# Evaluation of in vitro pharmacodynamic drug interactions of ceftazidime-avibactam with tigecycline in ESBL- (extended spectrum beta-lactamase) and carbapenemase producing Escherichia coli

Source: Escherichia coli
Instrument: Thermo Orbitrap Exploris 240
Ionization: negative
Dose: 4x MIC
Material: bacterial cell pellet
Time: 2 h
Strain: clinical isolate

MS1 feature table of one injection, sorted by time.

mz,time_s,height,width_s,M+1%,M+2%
653.5356,63,8.9e4,13,-,-
255.2244,63,8.8e4,11,-,-
847.4421,63,8.7e4,9,64,-
298.2833,63,7.9e4,4,-,-
137.1047,64,7.8e4,16,-,-
362.2919,64,7.6e4,6,-,-
310.1742,65,1.3e5,6,-,-
241.1084,65,9.6e4,5,-,-
61.9885,66,9.8e5,3,-,-
263.1290,66,1.9e5,6,-,-
298.0248,66,1.0e5,5,-,-
225.1498,66,1.0e5,8,-,-
214.1532,66,7.6e4,8,-,-
819.4121,66,7.5e4,6,65,-
209.1549,67,8.6e5,3,14,-
241.1447,67,2.1e5,5,-,-
157.1270,67,8.5e4,3,-,-
243.1603,67,8.2e4,8,-,-
199.0978,67,8.0e4,18,-,-
249.1134,68,2.3e6,3,14,-
242.1764,68,1.8e6,3,12,-
61.9884,68,1.3e6,4,-,-
177.0923,68,8.1e5,3,10,-
185.1185,68,4.0e5,4,-,-
277.1229,68,3.9e5,3,-,-
173.1185,68,3.1e5,4,-,-
201.1135,68,3.1e5,3,-,-
199.1342,68,3.0e5,3,13,-
275.1403,68,2.6e5,3,-,-
292.2132,68,2.5e5,3,-,-
227.1291,68,2.3e5,4,-,-
200.9996,68,2.1e5,5,-,-
187.1342,68,1.8e5,4,-,-
340.1189,68,1.7e5,3,-,-
424.2475,68,1.7e5,4,-,-
342.2403,68,1.5e5,3,-,-
221.1185,68,1.5e5,3,-,-
201.1498,68,1.3e5,4,-,-
235.0977,68,1.3e5,4,-,-
211.0977,68,1.2e5,3,-,-
315.0968,68,1.1e5,3,-,-
187.0977,68,1.1e5,4,-,-
251.0595,68,1.1e5,3,-,-
157.1193,68,1.1e5,7,-,-
309.1246,68,9.8e4,3,-,-
141.0923,68,9.6e4,4,-,-
257.1396,68,9.2e4,9,-,-
261.1245,68,8.1e4,3,-,-
203.1291,68,7.0e4,3,-,-
217.1447,68,6.9e4,3,-,-
340.1882,68,4.1e5,4,15,-
313.0998,68,2.9e5,3,-,-
259.1089,68,2.3e5,4,-,-
243.1715,68,1.2e5,5,-,-
354.2041,68,1.1e5,4,-,-
271.1666,68,1.1e5,3,-,-
378.1623,68,1.0e5,6,-,-
390.1808,68,9.4e4,6,-,-
163.0767,68,9.2e4,22,-,-
205.0872,68,7.8e4,11,-,-
265.1084,68,7.2e4,3,-,-
159.1029,68,7.2e4,11,-,-
106.0412,69,1.6e6,4,-,-
376.1652,69,3.0e5,5,-,-
156.9911,69,2.1e5,23,-,-
403.1841,69,1.4e5,4,-,-
169.0984,69,1.2e5,9,-,-
61.0181,70,2.2e6,7,-,-
141.0171,70,7.2e5,31,-,-
134.8948,71,1.5e6,9,-,-
136.8919,71,4.3e5,10,-,-
158.1272,71,1.3e6,5,-,-
167.8369,72,7.2e5,7,-,-
169.8338,72,5.9e5,7,-,-
171.8320,72,2.4e5,6,-,-
135.8950,72,1.7e5,10,-,-
173.8293,72,9.5e4,7,-,-
132.9004,72,8.8e4,7,-,-
194.9061,73,2.0e5,9,-,-
158.9393,73,1.2e5,9,-,-
235.1216,74,1.4e5,18,-,-
204.9350,74,1.2e5,2,-,-
83.0252,75,1.7e6,2,-,-
352.2136,75,3.7e5,18,-,-
171.8320,75,2.0e5,2,-,-
253.1116,75,1.5e5,6,-,-
136.8634,75,9.4e4,9,-,-
338.1978,75,8.3e4,8,-,-
172.9581,76,4.4e5,7,-,-
179.0384,77,3.9e5,4,-,-
100.9337,77,3.1e5,19,-,-
249.1498,77,1.8e5,10,-,-
309.1750,77,1.3e5,4,-,-
221.8007,77,1.0e5,14,-,-
172.0712,77,9.8e4,7,-,-
222.0787,77,9.6e4,2,-,-
197.0835,77,9.6e4,5,-,-
253.1210,77,8.4e4,8,-,-
254.1160,77,7.9e4,3,-,-
199.0627,77,7.3e4,9,-,-
177.0784,78,2.6e5,6,-,-
130.9444,78,2.5e5,12,-,-
232.9249,78,2.4e5,6,-,-
79.6146,78,2.2e5,5,-,-
75.0088,78,1.3e5,19,-,-
292.8917,78,1.2e5,4,-,-
223.7986,78,1.1e5,13,-,-
80.0255,78,9.9e4,8,-,-
135.0314,78,9.0e4,6,-,-
109.0409,78,1.2e6,11,6,-
131.0365,78,6.6e5,4,-,-
97.0408,78,6.4e5,7,-,-
136.0518,78,4.0e5,11,-,-
134.0362,78,3.9e5,4,-,-
82.0299,78,3.6e5,9,-,-
148.0519,78,3.5e5,6,-,-
105.0460,78,3.3e5,7,-,-
138.0675,78,3.3e5,4,-,-
196.9946,78,2.7e5,7,-,-
351.2215,78,2.2e5,8,-,-
379.2529,78,1.8e5,11,-,-
256.9613,78,1.4e5,7,-,-
96.0092,78,1.3e5,10,-,-
98.0361,78,1.2e5,7,-,-
186.1138,78,1.1e5,14,-,-
672.4554,78,1.1e5,17,-,-
154.9476,78,1.1e5,7,-,-
74.0248,78,1.0e5,7,-,-
96.9697,78,1.0e5,16,-,-
123.0678,78,9.6e4,4,-,-
125.8994,78,9.3e4,18,-,-
84.0092,78,9.1e4,4,-,-
115.0514,78,8.8e4,7,-,-
62.0215,78,8.2e4,4,-,-
167.1080,78,7.9e4,5,-,-
94.9807,79,3.4e5,19,-,-
90.0099,79,3.4e5,4,-,-
136.9914,79,2.0e5,11,-,-
112.0235,79,1.7e5,14,-,-
443.3020,79,1.2e5,4,-,-
86.0248,79,1.1e5,8,-,-
328.1689,79,1.1e5,12,-,-
419.2448,79,1.1e5,4,-,-
353.2168,79,1.0e5,16,-,-
665.4857,79,8.9e4,10,-,-
119.0172,80,6.3e5,16,-,-
219.1029,80,3.6e5,7,-,-
166.0545,80,2.7e5,13,-,-
144.0569,80,2.7e5,11,-,-
239.0599,80,2.0e5,4,-,-
203.9397,80,1.1e5,12,-,-
337.2059,80,9.8e4,16,-,-
117.0208,80,9.0e4,4,-,-
740.5240,80,7.3e4,7,-,-
305.2158,80,5.4e5,11,-,-
179.0384,80,4.1e5,13,-,-
204.0893,80,2.0e5,12,-,-
658.4432,80,1.0e5,6,-,-
313.2752,80,9.1e4,6,-,-
221.1046,80,8.9e4,9,-,-
180.0781,80,8.2e4,8,-,-
140.9863,80,7.8e4,10,-,-
214.0931,80,7.6e4,7,-,-
155.0020,81,2.2e6,19,-,-
319.2315,81,2.5e5,11,-,-
349.1696,81,1.5e5,3,-,-
130.0592,81,1.0e5,12,-,-
162.9826,81,9.3e4,6,-,-
299.2594,81,3.4e5,10,-,-
225.1109,81,1.4e5,3,-,-
114.9342,81,1.3e5,17,-,-
166.9840,81,8.6e4,4,-,-
223.0285,81,7.2e4,17,-,-
155.1080,82,5.4e5,7,-,-
239.0960,82,1.8e5,4,-,-
337.1848,82,1.5e5,11,-,-
108.0398,82,1.4e5,11,-,-
229.1559,82,1.2e5,8,-,-
397.2273,82,1.1e5,15,-,-
315.1969,82,9.7e4,9,-,-
99.0089,82,9.1e4,11,-,-
473.2833,82,8.1e4,11,-,-
263.1290,83,6.4e5,7,15,-
79.9438,83,6.0e5,6,-,-
673.9645,83,3.1e5,13,32,-
701.9951,83,2.0e5,15,-,-
136.8632,83,1.5e5,4,-,-
255.1968,83,9.9e4,9,-,-
315.2542,83,8.4e4,7,-,-
313.1648,83,3.8e5,9,-,-
150.0675,83,2.7e5,4,-,-
135.0678,83,2.5e5,5,-,-
146.0726,83,1.7e5,11,-,-
106.0436,83,1.6e5,9,-,-
285.2438,83,1.4e5,9,-,-
713.9963,83,1.3e5,11,-,-
306.2192,83,1.1e5,13,-,-
659.9488,83,1.0e5,6,-,-
228.1005,83,9.8e4,7,-,-
293.1638,83,9.1e4,4,-,-
185.0013,83,8.4e4,2,-,-
789.5276,83,7.9e4,4,-,-
704.4889,83,7.6e4,12,-,-
76.4999,84,4.5e5,6,-,-
239.1291,84,2.9e5,17,-,-
431.2112,84,1.2e5,7,-,-
369.3017,84,1.1e5,9,-,-
313.0790,84,8.3e4,16,-,-
61.9818,84,7.4e4,9,-,-
271.2281,85,4.8e5,12,-,-
673.4626,85,3.9e5,11,-,-
297.1708,85,2.9e5,7,-,-
254.1162,85,1.4e5,9,-,-
176.0580,85,8.2e4,12,-,-
291.2002,85,5.9e5,11,27,-
117.9288,85,2.7e5,17,-,-
266.1161,85,2.5e5,12,-,-
323.1690,85,1.9e5,7,-,-
715.0031,85,1.4e5,15,-,-
257.1159,85,1.0e5,14,-,-
182.9888,85,1.0e5,8,-,-
226.1101,85,9.6e4,13,-,-
88.0041,85,9.5e4,9,-,-
241.1208,85,8.8e4,8,-,-
225.7962,85,7.2e4,14,-,-
221.1549,86,1.4e6,7,-,-
129.0559,86,1.3e6,18,-,-
265.1481,86,8.2e5,18,-,-
201.1135,86,6.4e5,4,-,-
277.1845,86,2.7e5,10,-,-
81.5011,86,2.2e5,9,-,-
513.3227,86,1.6e5,6,-,-
158.0726,86,1.4e5,19,-,-
356.1721,86,1.2e5,7,-,-
307.1593,86,7.3e4,4,-,-
309.1708,86,1.9e6,7,21,-
236.1056,86,1.7e6,7,14,-
90.0099,86,9.6e5,3,-,-
329.1529,86,4.0e5,8,-,-
700.9884,86,3.9e5,17,-,-
687.9801,86,3.5e5,14,-,-
174.0787,86,3.2e5,16,-,-
587.3589,86,3.1e5,5,-,-
205.1600,86,2.6e5,27,-,-
295.1375,86,1.6e5,8,-,-
150.0311,86,1.6e5,6,-,-
86.0248,86,1.4e5,9,-,-
272.2315,86,9.6e4,11,-,-
156.9988,86,9.0e4,16,-,-
145.0522,87,1.7e6,3,-,-
311.1867,87,1.1e6,10,24,-
133.0522,87,1.1e6,3,-,-
91.0303,87,1.1e6,3,-,-
121.0521,87,8.3e5,7,-,-
132.0569,87,7.6e5,3,-,-
130.0413,87,7.5e5,3,-,-
120.0569,87,6.9e5,3,-,-
118.0412,87,6.5e5,3,-,-
147.0678,87,6.1e5,3,-,-
134.0362,87,4.6e5,8,-,-
95.0252,87,4.2e5,6,-,-
205.0733,87,3.9e5,7,-,-
220.1467,87,3.4e5,6,-,-
191.1080,87,2.3e5,6,-,-
187.0745,87,2.3e5,11,-,-
164.0468,87,2.2e5,9,-,-
160.0631,87,1.9e5,9,-,-
699.4786,87,1.7e5,14,84,-
87.0088,87,1.5e5,17,-,-
685.4630,87,1.4e5,14,-,-
241.1812,87,1.4e5,16,-,-
62.0215,87,1.3e5,7,-,-
331.1501,87,1.3e5,8,-,-
245.1398,87,1.1e5,4,-,-
127.0767,87,1.1e5,9,-,-
63.9927,87,8.2e4,10,-,-
164.0832,87,7.3e4,15,-,-
686.9724,88,3.0e5,13,-,-
298.1299,88,1.2e5,10,-,-
355.2858,88,7.0e4,6,-,-
199.1342,88,3.3e5,13,-,-
225.1498,88,1.7e5,7,-,-
713.4949,88,1.7e5,19,-,-
222.1582,88,1.6e5,13,-,-
237.1861,88,9.4e4,6,-,-
688.9838,88,8.6e4,7,-,-
116.9287,89,2.0e6,19,-,-
243.1967,89,4.7e5,9,-,-
281.1760,89,3.8e5,7,-,-
79.6146,89,3.4e5,11,-,-
229.1811,89,2.1e5,8,-,-
764.5423,89,1.9e5,7,-,-
745.5575,89,1.7e5,9,-,-
81.6126,89,1.5e5,7,-,-
789.5557,89,1.4e5,16,-,-
295.1553,89,1.4e5,9,-,-
699.4971,89,1.2e5,10,-,-
257.2125,89,1.2e5,14,-,-
98.0249,90,2.2e5,4,-,-
191.0577,90,1.3e5,12,-,-
189.0907,90,1.2e5,6,-,-
263.1052,90,9.6e4,6,-,-
719.2228,90,8.5e4,9,-,-
172.0519,90,8.0e4,6,-,-
66.0099,90,2.2e6,3,-,-
131.0365,90,2.0e6,3,-,-
90.0099,90,1.7e6,4,-,-
68.0143,90,1.3e6,2,-,-
130.0413,90,1.2e6,2,-,-
65.9986,90,1.1e6,4,-,-
69.0095,90,1.0e6,2,-,-
108.0205,90,8.9e5,3,-,-
67.0303,90,8.6e5,2,-,-
122.0362,90,7.9e5,2,-,-
116.0256,90,7.6e5,3,-,-
99.0201,90,7.5e5,4,-,-
104.0256,90,5.5e5,5,-,-
79.0303,90,5.4e5,2,-,-
158.0474,90,4.9e5,10,-,-
93.0095,90,4.7e5,4,-,-
143.0366,90,4.1e5,4,-,-
161.0472,90,4.0e5,4,-,-
123.0566,90,3.2e5,8,-,-
149.0471,90,2.9e5,6,-,-
110.0361,90,2.9e5,6,-,-
170.0475,90,2.6e5,5,-,-
137.0358,90,2.4e5,4,-,-
160.0519,90,2.3e5,5,-,-
108.0569,90,2.2e5,7,-,-
121.0291,90,2.0e5,10,-,-
106.0261,90,2.0e5,5,-,-
121.0409,90,2.0e5,6,-,-
159.0314,90,1.9e5,10,-,-
241.0845,90,1.6e5,11,-,-
188.0580,90,1.6e5,19,-,-
135.0202,90,1.4e5,11,-,-
165.0784,90,1.4e5,19,-,-
178.0624,90,1.4e5,14,-,-
266.1515,90,1.4e5,17,-,-
327.2544,90,1.2e5,12,-,-
96.0092,90,1.1e5,5,-,-
267.1968,90,9.7e4,5,-,-
101.0609,91,2.4e6,9,5,-
787.5490,91,1.1e6,8,48,-
236.0965,91,8.3e5,5,-,-
771.5177,91,4.8e5,9,29,-
85.9491,91,3.6e5,6,-,-
279.1603,91,2.4e5,7,-,-
777.5953,91,1.9e5,4,-,-
86.0606,91,1.6e5,4,-,-
619.4342,91,1.6e5,6,-,-
672.4702,91,1.3e5,7,-,-
186.8812,91,1.3e5,3,-,-
179.8735,91,1.1e5,5,-,-
60.0173,91,2.4e6,2,-,-
83.0585,91,2.2e6,6,-,-
171.0679,91,1.6e6,4,-,-
172.0631,91,1.5e6,5,-,-
186.0787,91,1.4e6,5,-,-
213.0896,91,1.4e6,4,-,-
157.0522,91,1.3e6,5,-,-
225.0896,91,1.2e6,2,-,-
159.0678,91,9.3e5,5,-,-
198.0788,91,7.5e5,4,-,-
184.0631,91,7.0e5,9,-,-
196.0631,91,6.8e5,2,-,-
237.0896,91,6.8e5,2,-,-
252.1005,91,6.4e5,3,-,-
81.5012,91,6.3e5,6,-,-
210.0787,91,5.5e5,6,-,-
80.0553,91,5.3e5,6,-,-
211.0739,91,4.7e5,4,-,-
223.0740,91,4.7e5,4,-,-
183.0678,91,4.6e5,4,-,-
239.1052,91,4.5e5,4,-,-
79.6145,91,4.4e5,3,-,-
169.0522,91,4.2e5,3,-,-
175.0627,91,4.2e5,9,-,-
173.0834,91,4.0e5,12,-,-
214.0737,91,4.0e5,6,-,-
212.0944,91,3.8e5,11,-,-
185.0835,91,3.7e5,3,-,-
199.0739,91,3.6e5,5,-,-
264.1005,91,3.5e5,3,-,-
182.0475,91,3.5e5,4,-,-
189.0785,91,3.4e5,3,-,-
173.0471,91,3.4e5,4,-,-
187.0627,91,3.3e5,9,-,-
190.0736,91,3.2e5,15,-,-
202.0737,91,3.2e5,9,-,-
238.0848,91,3.1e5,3,-,-
227.1053,91,3.1e5,9,-,-
216.0892,91,3.0e5,4,-,-
155.0366,91,2.8e5,4,-,-
229.0845,91,2.7e5,9,-,-
79.9431,91,2.6e5,5,-,-
162.0675,91,2.6e5,4,-,-
305.1271,91,2.5e5,5,-,-
854.5654,91,2.4e5,4,-,-
240.1006,91,2.3e5,11,-,-
